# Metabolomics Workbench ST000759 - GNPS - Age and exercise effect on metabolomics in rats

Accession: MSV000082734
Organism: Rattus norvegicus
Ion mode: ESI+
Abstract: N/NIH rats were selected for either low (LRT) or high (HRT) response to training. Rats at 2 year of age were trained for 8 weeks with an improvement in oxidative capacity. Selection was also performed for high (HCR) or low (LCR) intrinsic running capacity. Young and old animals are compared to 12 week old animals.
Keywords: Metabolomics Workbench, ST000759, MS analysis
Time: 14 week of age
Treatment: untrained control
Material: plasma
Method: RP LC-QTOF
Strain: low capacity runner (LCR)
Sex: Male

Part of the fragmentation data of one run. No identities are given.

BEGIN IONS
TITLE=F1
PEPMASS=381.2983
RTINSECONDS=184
102.1373 2
127.0846 1
260.9589 1
280.1435 1
298.1353 1
323.2251 18
364.2254 1
364.2591 1
364.3149 4
381.2989 100
END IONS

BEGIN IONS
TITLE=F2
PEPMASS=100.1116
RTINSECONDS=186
53.0439 4
54.8918 5
55.0577 100
58.0675 4
83.0876 83
100.1147 93
END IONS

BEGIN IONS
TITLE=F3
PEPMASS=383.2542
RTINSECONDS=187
323.2267 100
383.2558 63
END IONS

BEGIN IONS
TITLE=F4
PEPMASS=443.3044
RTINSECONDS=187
309.2101 18
323.2258 100
383.2469 16
383.2830 5
END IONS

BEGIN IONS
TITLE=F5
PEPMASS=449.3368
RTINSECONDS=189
59.0628 34
104.9935 8
243.0189 9
315.2268 11
353.1868 2
367.2801 100
389.2583 27
389.3380 2
449.3348 65
END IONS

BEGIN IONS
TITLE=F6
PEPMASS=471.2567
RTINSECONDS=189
165.0290 1
323.2200 1
323.2366 1
327.2884 2
328.2912 17
411.2818 1
413.2680 3
436.2913 14
454.3007 5
471.2567 100
END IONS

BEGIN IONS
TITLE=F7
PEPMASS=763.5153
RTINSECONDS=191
309.2105 12
383.2445 7
401.2581 7
419.2249 5
475.3014 1
635.4915 11
653.5016 14
690.4562 4
727.5402 19
763.5139 100
END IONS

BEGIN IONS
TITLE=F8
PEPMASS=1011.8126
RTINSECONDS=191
309.2095 4
635.4958 3
653.5023 3
667.5170 82
727.5375 12
1011.8105 100
END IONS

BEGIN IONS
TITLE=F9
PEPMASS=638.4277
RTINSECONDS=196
59.0627 20
582.2482 1
582.2864 1
621.3144 1
638.4272 100
END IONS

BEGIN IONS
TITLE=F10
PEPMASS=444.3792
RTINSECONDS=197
59.0626 36
310.2060 3
315.1842 4
323.2248 4
324.2291 13
384.2483 3
384.2946 3
427.2905 2
427.3210 2
444.3811 100
END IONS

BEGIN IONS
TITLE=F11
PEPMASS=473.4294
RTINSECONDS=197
59.0617 8
88.0779 6
88.1134 100
301.1446 6
353.2437 5
413.2661 59
415.2716 6
473.4330 86
END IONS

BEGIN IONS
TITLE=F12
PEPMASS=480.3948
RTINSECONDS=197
88.1128 74
89.1162 20
308.3322 4
420.2125 9
445.3790 8
462.3281 4
463.2859 5
463.3771 6
463.4008 7
480.3985 100
END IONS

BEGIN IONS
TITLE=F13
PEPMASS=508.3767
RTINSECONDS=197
88.1134 58
100.1163 3
102.1268 4
118.1235 11
132.1350 7
191.1014 4
314.1459 2
472.2807 4
491.2869 6
508.3729 100
END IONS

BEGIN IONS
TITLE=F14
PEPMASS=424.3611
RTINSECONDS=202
88.1140 4
89.0615 9
133.0858 14
177.1133 4
239.1474 70
323.2241 5
364.2150 9
364.2523 5
407.3402 40
424.3612 100
END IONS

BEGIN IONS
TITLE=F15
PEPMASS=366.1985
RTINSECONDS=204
88.1127 39
181.0599 2
201.0444 10
223.1067 5
265.1227 7
279.0909 100
282.1713 7
283.1757 7
349.3040 5
END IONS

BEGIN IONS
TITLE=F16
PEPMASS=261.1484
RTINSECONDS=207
98.9753 100
139.0052 24
140.0039 54
141.0057 28
141.0355 28
159.0317 33
160.0384 28
201.0590 54
220.0926 48
244.1199 34
END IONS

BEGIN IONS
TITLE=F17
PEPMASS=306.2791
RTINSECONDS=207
88.1139 22
113.0606 9
125.0949 5
141.9479 3
181.0705 5
219.1688 8
228.9602 3
271.1514 5
289.2166 4
306.2762 100
END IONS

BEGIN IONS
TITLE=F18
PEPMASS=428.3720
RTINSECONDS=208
88.1135 100
100.1159 5
102.1291 26
311.3026 3
383.3264 13
393.3708 4
411.3514 4
428.3740 43
END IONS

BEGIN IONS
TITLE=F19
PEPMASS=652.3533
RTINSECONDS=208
88.1123 17
261.1128 3
367.2717 2
368.2583 1
368.2773 1
413.2758 1
592.1642 1
635.3575 2
635.4393 1
652.3515 100
END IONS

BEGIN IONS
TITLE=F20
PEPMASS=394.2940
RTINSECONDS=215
149.0225 43
150.0250 61
151.0281 76
152.0306 26
168.0383 7
169.0373 16
195.1220 26
229.9292 8
377.3234 29
394.2942 100
END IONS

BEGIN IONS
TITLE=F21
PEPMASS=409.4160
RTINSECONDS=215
71.0883 4
100.1135 4
113.1335 4
149.0231 100
150.0265 47
167.0335 15
168.0379 7
279.1581 4
280.1631 9
392.2880 88
END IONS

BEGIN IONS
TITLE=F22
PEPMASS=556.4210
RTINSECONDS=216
89.0606 8
133.0641 6
133.0854 18
177.0907 100
177.1126 11
221.1371 4
327.2121 3
371.2268 93
539.2855 5
539.4187 11
END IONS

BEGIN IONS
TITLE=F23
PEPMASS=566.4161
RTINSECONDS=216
104.1065 2
184.0719 12
197.0056 2
260.9713 3
467.1405 1
468.1439 7
510.1875 4
548.3716 5
548.3970 7
566.4134 100
END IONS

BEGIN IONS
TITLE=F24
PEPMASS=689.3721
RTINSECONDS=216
149.0209 7
391.2851 8
392.2867 8
431.2224 9
432.2308 18
550.2642 12
551.2817 8
552.2873 27
672.3411 58
689.3698 100
END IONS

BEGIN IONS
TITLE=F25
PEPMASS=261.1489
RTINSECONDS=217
98.9765 100
99.9773 58
140.0004 59
141.0069 40
141.0371 24
159.0390 58
159.9975 30
160.0309 19
160.0355 23
201.0625 65
END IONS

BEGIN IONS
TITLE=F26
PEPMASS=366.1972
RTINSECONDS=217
88.1143 52
109.0980 4
201.0489 11
223.0752 3
223.1079 4
279.0946 100
282.1827 13
322.1967 3
324.2071 3
366.2011 28
END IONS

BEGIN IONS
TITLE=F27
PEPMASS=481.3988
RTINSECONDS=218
88.1136 16
89.1163 8
113.0003 6
169.0250 22
187.0383 2
327.2900 100
421.2681 42
446.3687 2
463.3197 26
481.3957 24
END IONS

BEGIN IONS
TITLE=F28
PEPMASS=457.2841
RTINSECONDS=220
155.0292 7
173.0417 18
285.1642 16
289.0975 7
323.2256 66
337.2427 58
345.1628 9
397.2927 100
401.2249 43
457.2826 93
END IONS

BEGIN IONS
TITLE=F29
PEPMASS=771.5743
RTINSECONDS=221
301.1377 3
413.2659 100
771.5716 25
END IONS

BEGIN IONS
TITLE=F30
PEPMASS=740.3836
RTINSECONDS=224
88.1130 63
414.2720 16
426.3137 14
522.2623 18
532.3372 23
620.3542 78
680.2969 14
680.3752 100
680.4007 23
699.2518 25
END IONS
